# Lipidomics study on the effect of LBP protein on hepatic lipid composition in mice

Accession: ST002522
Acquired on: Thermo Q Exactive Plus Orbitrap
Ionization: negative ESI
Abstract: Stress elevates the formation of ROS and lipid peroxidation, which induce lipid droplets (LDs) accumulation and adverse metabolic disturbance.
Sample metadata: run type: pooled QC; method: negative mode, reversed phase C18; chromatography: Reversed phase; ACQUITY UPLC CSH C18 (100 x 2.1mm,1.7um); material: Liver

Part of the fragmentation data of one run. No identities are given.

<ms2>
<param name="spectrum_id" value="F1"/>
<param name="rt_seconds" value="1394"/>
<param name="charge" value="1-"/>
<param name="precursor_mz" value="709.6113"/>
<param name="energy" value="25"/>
<mzs>98.274 185.548 227.324 293.649 301.212 543.926</mzs>
<intensities>57 48 100 62 84 54</intensities>
</ms2>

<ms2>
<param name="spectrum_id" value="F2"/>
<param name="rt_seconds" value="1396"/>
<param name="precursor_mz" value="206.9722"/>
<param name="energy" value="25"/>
<mzs>118.992 121.028 162.982 163.075 163.112 206.972</mzs>
<intensities>14 5 100 5 4 51</intensities>
</ms2>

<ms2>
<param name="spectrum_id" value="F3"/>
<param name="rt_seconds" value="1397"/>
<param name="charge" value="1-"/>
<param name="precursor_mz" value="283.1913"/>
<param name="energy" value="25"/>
<mzs>110.951 168.062 230.863 239.202 265.180 283.194</mzs>
<intensities>13 11 15 14 21 100</intensities>
</ms2>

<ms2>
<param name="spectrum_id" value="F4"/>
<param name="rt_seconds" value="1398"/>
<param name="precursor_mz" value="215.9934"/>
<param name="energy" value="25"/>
<mzs>144.008 215.993</mzs>
<intensities>2 100</intensities>
</ms2>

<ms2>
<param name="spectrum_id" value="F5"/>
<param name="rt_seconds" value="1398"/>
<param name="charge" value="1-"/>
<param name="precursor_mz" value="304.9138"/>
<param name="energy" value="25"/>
<mzs>110.940 144.041 146.960 174.955 301.198 301.233 304.915</mzs>
<intensities>2 3 16 100 2 7 3</intensities>
</ms2>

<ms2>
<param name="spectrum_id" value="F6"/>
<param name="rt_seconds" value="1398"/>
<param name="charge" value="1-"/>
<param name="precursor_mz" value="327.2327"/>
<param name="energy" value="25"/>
<mzs>75.008 149.088 158.079 179.938 283.243 299.066</mzs>
<intensities>68 47 47 52 100 49</intensities>
</ms2>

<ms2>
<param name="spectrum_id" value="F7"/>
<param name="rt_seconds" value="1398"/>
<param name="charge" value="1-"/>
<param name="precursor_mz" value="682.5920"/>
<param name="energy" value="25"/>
<mzs>188.095 208.911 232.214 436.203</mzs>
<intensities>88 100 86 93</intensities>
</ms2>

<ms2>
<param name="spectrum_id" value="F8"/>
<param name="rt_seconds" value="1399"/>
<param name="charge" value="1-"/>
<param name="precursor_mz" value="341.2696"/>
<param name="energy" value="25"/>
<mzs>75.007 86.877 283.265 297.244 301.217 341.270</mzs>
<intensities>100 21 26 70 58 41</intensities>
</ms2>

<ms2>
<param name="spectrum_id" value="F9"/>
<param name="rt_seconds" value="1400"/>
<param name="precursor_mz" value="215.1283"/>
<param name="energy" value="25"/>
<mzs>214.960 215.009 215.048 215.057 215.128</mzs>
<intensities>1 100 1 1 1</intensities>
</ms2>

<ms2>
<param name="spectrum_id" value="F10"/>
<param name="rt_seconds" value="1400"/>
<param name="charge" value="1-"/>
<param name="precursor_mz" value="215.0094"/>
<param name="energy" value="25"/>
<mzs>214.961 214.970 215.009 215.048 215.058 215.127</mzs>
<intensities>1 1 100 1 1 1</intensities>
</ms2>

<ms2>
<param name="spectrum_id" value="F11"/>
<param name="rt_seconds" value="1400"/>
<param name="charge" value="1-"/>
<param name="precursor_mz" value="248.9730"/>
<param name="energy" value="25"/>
<mzs>112.984 154.973 180.912 248.973</mzs>
<intensities>4 1 1 100</intensities>
</ms2>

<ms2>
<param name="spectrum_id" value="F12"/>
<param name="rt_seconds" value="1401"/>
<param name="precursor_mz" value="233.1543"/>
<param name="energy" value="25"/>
<mzs>97.065 100.925 116.920 159.065 164.926 188.941 203.795 233.154</mzs>
<intensities>4 3 3 9 6 7 2 100</intensities>
</ms2>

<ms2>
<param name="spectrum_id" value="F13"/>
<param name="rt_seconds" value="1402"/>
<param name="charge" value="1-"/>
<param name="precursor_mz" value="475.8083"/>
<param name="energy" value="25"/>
<mzs>91.121 143.065 309.065 401.809</mzs>
<intensities>54 62 65 100</intensities>
</ms2>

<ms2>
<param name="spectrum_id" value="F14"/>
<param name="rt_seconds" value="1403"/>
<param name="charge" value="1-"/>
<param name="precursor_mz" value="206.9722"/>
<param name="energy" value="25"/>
<mzs>89.904 118.992 121.029 130.174 162.982 163.039 163.075 163.111 206.972</mzs>
<intensities>2 14 4 2 100 3 2 4 55</intensities>
</ms2>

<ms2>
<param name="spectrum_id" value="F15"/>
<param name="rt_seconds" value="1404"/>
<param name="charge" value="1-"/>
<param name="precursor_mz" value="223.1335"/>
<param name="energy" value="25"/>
<mzs>81.099 146.898 154.095 157.108 161.096 161.886 162.892 179.107 190.887 220.217 223.133</mzs>
<intensities>18 22 19 19 23 30 48 44 20 19 100</intensities>
</ms2>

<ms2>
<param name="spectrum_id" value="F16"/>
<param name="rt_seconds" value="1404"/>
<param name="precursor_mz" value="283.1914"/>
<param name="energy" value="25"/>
<mzs>221.189 239.201 283.194</mzs>
<intensities>12 18 100</intensities>
</ms2>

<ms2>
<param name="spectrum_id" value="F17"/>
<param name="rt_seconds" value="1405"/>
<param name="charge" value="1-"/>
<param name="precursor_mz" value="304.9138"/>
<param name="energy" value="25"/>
<mzs>78.009 98.053 146.960 174.955 179.086 301.231</mzs>
<intensities>2 2 16 100 2 7</intensities>
</ms2>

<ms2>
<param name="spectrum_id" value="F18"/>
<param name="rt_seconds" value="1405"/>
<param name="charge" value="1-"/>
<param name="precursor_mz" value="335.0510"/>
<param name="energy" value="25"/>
<mzs>110.939 265.049 283.277 335.053</mzs>
<intensities>35 74 21 100</intensities>
</ms2>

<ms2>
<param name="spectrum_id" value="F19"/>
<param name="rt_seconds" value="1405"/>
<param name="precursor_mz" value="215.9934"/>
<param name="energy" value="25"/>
<mzs>144.008 157.862 172.004 215.993</mzs>
<intensities>2 1 1 100</intensities>
</ms2>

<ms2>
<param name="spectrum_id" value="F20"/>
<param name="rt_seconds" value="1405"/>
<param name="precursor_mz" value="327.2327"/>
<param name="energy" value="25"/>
<mzs>77.089 100.106 146.937 229.176 283.243 307.178</mzs>
<intensities>55 50 60 93 100 63</intensities>
</ms2>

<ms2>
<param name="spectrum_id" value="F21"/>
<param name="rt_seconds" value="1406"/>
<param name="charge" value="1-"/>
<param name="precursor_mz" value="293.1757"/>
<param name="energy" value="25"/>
<mzs>193.159 195.144 220.147 221.154 235.894 236.105 247.144 247.881 249.186 293.177</mzs>
<intensities>10 6 18 63 7 100 8 7 13 76</intensities>
</ms2>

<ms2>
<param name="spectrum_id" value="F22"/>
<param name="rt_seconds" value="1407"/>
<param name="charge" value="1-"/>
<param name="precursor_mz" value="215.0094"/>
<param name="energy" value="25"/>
<mzs>214.960 215.009 215.048 215.058 215.127</mzs>
<intensities>1 100 1 1 1</intensities>
</ms2>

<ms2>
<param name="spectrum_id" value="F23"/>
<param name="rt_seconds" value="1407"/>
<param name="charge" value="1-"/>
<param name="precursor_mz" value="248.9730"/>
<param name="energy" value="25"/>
<mzs>112.985 154.973 248.973</mzs>
<intensities>4 1 100</intensities>
</ms2>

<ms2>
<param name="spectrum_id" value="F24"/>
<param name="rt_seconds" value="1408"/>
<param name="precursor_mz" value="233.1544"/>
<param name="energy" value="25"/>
<mzs>97.065 116.920 159.065 164.927 176.941 188.942 233.154</mzs>
<intensities>4 5 8 5 2 4 100</intensities>
</ms2>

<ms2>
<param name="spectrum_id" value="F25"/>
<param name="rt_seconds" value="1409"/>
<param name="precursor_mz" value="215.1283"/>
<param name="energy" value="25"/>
<mzs>214.960 214.970 215.009 215.048 215.058 215.127</mzs>
<intensities>1 1 100 1 1 1</intensities>
</ms2>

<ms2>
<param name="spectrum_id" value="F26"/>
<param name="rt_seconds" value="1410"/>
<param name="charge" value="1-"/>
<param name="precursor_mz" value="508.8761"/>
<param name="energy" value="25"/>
<mzs>174.955 217.933 301.233 304.914 393.854 442.499</mzs>
<intensities>29 7 16 100 8 9</intensities>
</ms2>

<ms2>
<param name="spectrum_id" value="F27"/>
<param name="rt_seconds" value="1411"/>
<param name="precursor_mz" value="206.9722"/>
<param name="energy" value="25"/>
<mzs>116.974 118.128 118.992 121.029 162.982 163.004 163.040 163.075 163.112 206.973</mzs>
<intensities>3 2 15 3 100 4 3 5 3 47</intensities>
</ms2>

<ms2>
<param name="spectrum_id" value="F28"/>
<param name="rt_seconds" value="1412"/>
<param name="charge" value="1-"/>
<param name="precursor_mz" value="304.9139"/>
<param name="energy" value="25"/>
<mzs>113.990 146.960 174.955 200.028 208.098 274.742 275.965 301.214 304.915</mzs>
<intensities>2 21 100 2 3 3 2 8 4</intensities>
</ms2>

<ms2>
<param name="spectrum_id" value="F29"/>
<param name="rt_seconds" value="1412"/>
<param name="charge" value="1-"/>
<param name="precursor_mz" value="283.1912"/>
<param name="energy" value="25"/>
<mzs>88.012 89.120 103.036 110.945 168.055 221.194 231.199 265.182 283.194</mzs>
<intensities>11 10 11 10 10 14 17 17 100</intensities>
</ms2>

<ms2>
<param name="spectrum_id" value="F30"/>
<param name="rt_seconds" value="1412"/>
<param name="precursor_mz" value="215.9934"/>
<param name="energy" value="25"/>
<mzs>125.872 144.008 215.993</mzs>
<intensities>1 1 100</intensities>
</ms2>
